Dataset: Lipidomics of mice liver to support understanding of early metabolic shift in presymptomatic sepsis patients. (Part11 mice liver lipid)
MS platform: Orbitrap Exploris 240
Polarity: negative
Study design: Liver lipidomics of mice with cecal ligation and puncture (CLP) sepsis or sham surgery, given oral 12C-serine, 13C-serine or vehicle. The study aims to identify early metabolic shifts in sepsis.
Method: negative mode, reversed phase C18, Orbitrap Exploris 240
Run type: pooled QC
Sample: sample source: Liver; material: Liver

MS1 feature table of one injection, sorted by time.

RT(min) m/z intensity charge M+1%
13.63 883.621 1.6e5 - -
13.63 1285.283 1.5e5 - -
13.63 1188.266 1.3e5 - -
13.64 821.631 4.9e5 1 40
13.64 961.617 4.2e5 1 55
13.64 1175.183 4.0e5 - -
13.64 889.617 3.3e5 1 53
13.64 1019.222 3.0e5 1 85
13.64 1029.605 2.9e5 1 51
13.64 834.622 2.6e5 1 57
13.64 1035.622 2.3e5 1 75
13.64 943.203 2.2e5 - -
13.64 957.605 2.1e5 - -
13.64 861.182 2.0e5 1 78
13.64 942.205 1.9e5 - -
13.64 1022.217 1.6e5 - -
13.64 907.228 1.4e5 - -
13.64 840.657 1.3e5 - -
13.64 1290.170 1.1e5 1 125
13.64 1165.580 9.4e4 - -
13.64 976.583 8.3e4 - -
13.64 1289.172 8.1e4 - -
13.64 1122.204 7.4e4 - -
13.65 1230.206 3.5e5 - -
13.65 657.512 3.1e5 1 41
13.65 1097.592 2.2e5 - -
13.65 863.685 1.9e5 - -
13.65 1233.201 1.5e5 1 42
13.65 1099.197 1.5e5 1 83
13.65 1098.202 1.2e5 - -
13.65 969.227 8.9e4 - -
13.67 729.474 3.0e5 1 34
13.67 725.499 1.9e5 - -
13.68 1084.712 4.5e5 1 55
13.68 1006.695 3.8e5 1 73
13.68 1159.239 1.6e5 1 109
13.68 1152.699 1.4e5 1 72
13.68 870.667 1.3e5 1 57
13.68 1227.223 1.0e5 1 95
13.68 1213.765 8.6e4 1 68
13.69 1161.231 2.1e5 1 74
13.69 886.654 1.6e5 1 47
13.69 608.331 1.3e5 - -
13.69 928.624 1.1e5 1 60
13.70 860.637 4.5e5 1 57
13.71 683.528 3.3e5 1 43
13.71 751.513 2.7e5 1 40
13.71 844.651 2.4e5 1 66
13.71 755.489 2.4e5 1 41
13.71 271.007 1.0e5 - -
13.71 682.531 1.0e5 - -
13.71 750.524 7.6e4 - -
13.72 346.018 3.3e5 - -
13.72 207.976 1.3e5 - -
13.72 421.226 1.2e5 - -
13.72 883.689 8.7e4 1 56
13.72 1140.593 7.4e4 1 55
13.73 805.506 4.0e5 1 62
13.73 1123.607 3.3e5 1 55
13.73 1278.102 2.5e5 1 112
13.73 941.636 2.4e5 - -
13.73 1129.625 2.1e5 1 51
13.73 1009.623 2.1e5 1 86
13.73 732.546 2.1e5 - -
13.73 917.632 2.0e5 1 55
13.73 1277.100 1.8e5 - -
13.73 679.507 1.6e5 1 27
13.73 999.600 1.2e5 1 82
13.73 936.669 1.1e5 1 43
13.73 977.607 1.0e5 1 45
13.73 849.512 1.0e5 1 54
13.73 800.534 1.0e5 - -
13.73 1039.642 1.0e5 1 74
13.73 1259.582 8.6e4 1 58
13.73 1146.608 7.4e4 - -
13.74 1055.620 4.9e5 1 59
13.74 801.531 4.8e5 1 49
13.74 874.664 4.0e5 1 50
13.74 983.621 3.5e5 - -
13.74 942.647 3.1e5 1 45
13.74 909.637 2.3e5 1 87
13.74 1191.594 2.2e5 1 65
13.74 1065.223 2.0e5 1 100
13.74 973.647 1.7e5 1 77
13.74 971.655 1.5e5 1 85
13.74 1207.058 1.2e5 1 57
13.74 1041.634 1.2e5 1 65
13.74 1077.610 1.1e5 1 98
13.74 1206.059 9.6e4 - -
13.74 1119.596 9.5e4 1 68
13.74 1185.575 8.5e4 1 51
13.74 1181.566 8.0e4 - -
13.74 855.487 7.5e4 - -
13.74 1253.563 7.4e4 - -
13.74 1205.061 7.3e4 - -
13.74 581.526 7.3e4 - -
13.75 985.621 1.4e5 - -
13.75 1045.591 1.3e5 1 68
13.75 931.615 1.1e5 - -
13.75 521.083 1.0e5 - -
